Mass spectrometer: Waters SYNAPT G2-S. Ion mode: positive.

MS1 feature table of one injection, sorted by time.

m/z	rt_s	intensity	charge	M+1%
621.525	604	6.9e2	-	-
439.982	604	6.4e2	-	-
693.982	604	6.2e2	-	-
167.055	604	6.0e2	-	-
799.980	604	5.8e2	1	61
197.029	604	5.7e2	-	-
426.973	604	5.6e2	-	-
634.474	604	5.3e2	-	-
371.989	604	5.1e2	-	-
479.986	604	4.8e2	-	-
238.019	605	5.6e2	-	-
507.006	606	6.7e2	-	-
333.071	606	5.4e2	-	-
689.985	606	4.9e2	-	-
149.026	606	4.9e2	-	-
303.019	607	1.1e3	-	-
624.952	607	9.4e2	-	-
370.988	607	5.9e2	-	-
816.978	607	5.2e2	-	-
230.990	608	1.2e3	-	-
437.990	608	5.8e2	-	-
169.046	609	2.4e3	-	-
148.024	609	1.5e3	-	-
195.026	609	1.4e3	-	-
533.504	609	8.5e2	-	-
529.975	609	7.4e2	-	-
743.968	609	6.0e2	-	-
634.973	609	5.8e2	2	71
479.487	609	5.2e2	-	-
114.066	610	2.7e3	-	-
633.010	610	2.6e3	2	56
535.996	610	2.3e3	2	81
184.073	610	2.3e3	-	-
729.022	610	1.8e3	1	42
127.024	610	1.8e3	-	-
176.019	610	1.7e3	1	22
720.003	610	1.6e3	-	-
172.015	610	1.5e3	-	-
739.509	610	1.4e3	2	102
537.499	610	1.4e3	1	25
192.014	610	1.4e3	1	23
323.003	610	1.3e3	-	-
173.011	610	1.2e3	-	-
643.494	610	1.2e3	-	-
196.027	610	1.1e3	-	-
839.021	610	1.1e3	-	-
151.041	610	1.1e3	-	-
215.003	610	1.0e3	-	-
584.984	610	9.6e2	2	87
490.031	610	9.1e2	-	-
187.027	610	8.6e2	-	-
760.225	610	7.9e2	-	-
682.500	610	7.2e2	2	93
420.015	610	6.4e2	-	-
835.523	610	6.3e2	-	-
788.496	610	5.8e2	-	-
491.023	610	5.7e2	-	-
184.045	610	5.3e2	-	-
332.985	610	5.1e2	-	-
549.944	610	4.8e2	-	-
431.999	611	2.6e3	-	-
260.171	611	2.5e3	-	-
257.031	611	1.7e3	-	-
125.008	611	1.5e3	-	-
537.495	611	1.4e3	1	26
171.025	611	1.2e3	-	-
210.024	611	1.1e3	-	-
143.019	611	1.1e3	-	-
339.003	611	1.1e3	1	33
274.042	611	1.0e3	-	-
258.028	611	1.0e3	-	-
152.037	611	9.0e2	-	-
583.076	611	8.6e2	-	-
584.076	611	7.6e2	-	-
170.047	611	7.5e2	-	-
197.009	611	6.1e2	-	-
585.076	611	5.9e2	-	-
297.008	611	5.6e2	-	-
211.091	611	5.6e2	-	-
586.984	611	4.8e2	-	-
213.036	612	1.8e3	1	24
195.029	612	1.8e3	-	-
644.495	612	1.1e3	-	-
278.027	612	8.1e2	-	-
168.050	612	7.0e2	-	-
512.990	612	5.9e2	-	-
535.237	612	5.0e2	-	-
140.988	612	5.0e2	-	-
152.019	612	5.0e2	-	-
143.030	613	2.7e3	-	-
489.027	613	2.0e3	1	37
311.101	613	1.2e3	-	-
450.979	613	1.0e3	1	47
144.032	613	6.5e2	-	-
357.027	613	6.2e2	-	-
182.998	613	5.6e2	-	-
245.124	613	5.1e2	-	-
167.029	613	4.8e2	-	-
125.025	615	2.4e3	-	-
410.988	615	2.2e3	1	41
195.014	615	1.7e3	-	-
167.036	615	1.2e3	-	-
323.001	615	1.1e3	-	-
432.998	615	9.9e2	-	-
196.993	615	9.8e2	-	-
168.033	615	9.6e2	-	-
212.041	615	8.0e2	-	-
477.080	615	7.7e2	-	-
314.983	615	6.0e2	-	-
211.022	615	5.5e2	-	-
468.953	615	5.1e2	-	-
101.008	616	2.2e3	-	-
357.015	616	2.1e3	1	36
297.995	616	1.7e3	-	-
298.992	616	1.5e3	-	-
142.035	616	1.4e3	-	-
510.990	616	1.1e3	1	52
647.000	616	7.5e2	-	-
583.578	616	7.2e2	1	60
141.051	616	7.0e2	-	-
380.066	616	6.2e2	2	57
759.127	616	5.9e2	-	-
177.998	616	5.8e2	-	-
760.128	616	5.7e2	-	-
721.007	616	4.9e2	-	-
225.988	616	4.8e2	-	-
122.045	616	4.8e2	-	-
234.993	616	4.8e2	-	-
141.039	617	2.6e3	1	13
429.111	617	2.1e3	1	32
241.103	617	2.0e3	1	23
126.022	617	1.8e3	-	-
140.056	617	1.3e3	-	-
110.060	617	1.2e3	-	-
153.003	617	9.3e2	-	-
476.079	617	8.8e2	2	79
223.092	617	8.7e2	-	-
164.107	617	8.4e2	-	-
212.127	617	6.8e2	-	-
228.122	617	6.4e2	-	-
196.011	617	5.8e2	-	-
488.063	617	5.6e2	-	-
224.076	617	5.4e2	-	-
621.136	617	5.3e2	-	-
761.128	617	5.1e2	-	-
227.007	617	4.9e2	-	-
835.132	617	4.8e2	-	-
147.112	618	2.7e3	-	-
180.102	618	1.3e3	-	-
257.014	618	1.2e3	-	-
170.035	618	1.1e3	-	-
246.133	618	1.0e3	-	-
347.120	618	9.0e2	-	-
545.132	618	8.6e2	1	52
639.290	618	8.6e2	1	48
271.114	618	6.8e2	-	-
208.097	618	6.7e2	-	-
176.108	618	6.4e2	-	-
237.123	618	6.2e2	-	-
256.118	618	6.2e2	-	-
226.011	618	6.2e2	-	-
313.124	618	6.1e2	-	-
193.133	618	5.8e2	-	-
194.117	618	5.7e2	-	-
179.118	618	5.4e2	-	-
138.964	618	5.3e2	-	-
212.076	618	5.2e2	-	-
643.104	619	1.9e3	1	50
206.990	619	7.5e2	-	-
171.028	619	7.0e2	-	-
211.094	619	6.7e2	-	-
229.103	619	6.6e2	-	-
295.015	619	5.8e2	-	-
831.319	619	5.4e2	-	-
180.975	620	1.5e3	-	-
225.009	621	1.4e3	-	-
334.949	621	9.2e2	-	-
450.974	621	7.6e2	-	-
297.008	621	6.3e2	-	-
249.072	621	5.8e2	-	-
186.029	621	5.6e2	-	-
143.037	621	5.3e2	-	-
359.016	621	5.1e2	-	-
215.033	621	4.8e2	-	-
643.107	622	1.2e3	-	-
403.154	622	7.1e2	1	38
120.953	622	6.2e2	-	-
143.970	622	4.8e2	-	-
161.980	623	2.6e3	1	18
144.138	623	1.2e3	-	-
250.980	623	1.0e3	-	-
432.926	623	9.8e2	1	30
410.956	623	8.9e2	-	-
294.969	623	6.4e2	-	-
718.994	623	6.3e2	-	-
208.969	623	6.2e2	-	-
476.134	623	4.7e2	-	-
252.134	624	2.2e3	1	13
331.148	624	8.6e2	-	-
356.057	624	7.2e2	-	-
